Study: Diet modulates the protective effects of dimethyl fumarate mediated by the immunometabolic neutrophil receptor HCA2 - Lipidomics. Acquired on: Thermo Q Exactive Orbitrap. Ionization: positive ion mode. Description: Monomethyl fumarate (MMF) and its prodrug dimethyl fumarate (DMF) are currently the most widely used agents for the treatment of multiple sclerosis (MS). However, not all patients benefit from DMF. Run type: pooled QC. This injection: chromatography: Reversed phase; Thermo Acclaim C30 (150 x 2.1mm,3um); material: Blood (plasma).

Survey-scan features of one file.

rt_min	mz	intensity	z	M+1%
18.69	811.600	1.1e6	1	60
18.69	1454.197	1.0e6	1	115
18.69	754.662	9.6e5	1	41
18.69	1143.365	8.4e5	-	-
18.69	780.680	7.3e5	1	46
18.69	989.549	6.7e5	1	56
18.69	779.686	5.9e5	-	-
18.69	888.764	5.4e5	1	73
18.69	721.634	5.1e5	-	-
18.69	947.577	4.5e5	1	71
18.69	1145.363	4.2e5	-	-
18.69	775.557	4.2e5	1	51
18.69	960.762	2.7e5	1	83
18.69	1057.535	2.7e5	1	78
18.69	1003.563	2.6e5	-	-
18.69	768.701	2.3e5	-	-
18.69	1083.549	2.0e5	-	-
18.69	603.532	1.9e5	-	-
18.69	936.822	1.8e5	-	-
18.72	549.486	1.8e6	1	37
18.72	845.661	1.5e6	1	67
18.72	897.749	6.1e5	1	52
18.72	1142.365	4.6e5	-	-
18.72	1354.201	3.6e5	-	-
18.72	1276.351	3.2e5	-	-
18.72	1540.268	3.2e5	1	139
18.72	923.765	3.0e5	1	72
18.72	1279.350	3.0e5	-	-
18.72	1616.300	2.6e5	-	-
18.72	828.593	2.6e5	-	-
18.72	1566.285	2.5e5	1	100
18.72	892.791	2.0e5	-	-
18.72	918.811	1.9e5	1	78
18.72	548.501	1.4e5	-	-
18.75	523.471	1.6e6	1	39
18.75	1592.298	4.2e5	-	-
18.75	465.392	3.2e5	-	-
18.79	1490.255	1.4e6	1	114
18.79	871.733	2.1e5	-	-
18.79	411.346	1.6e5	-	-
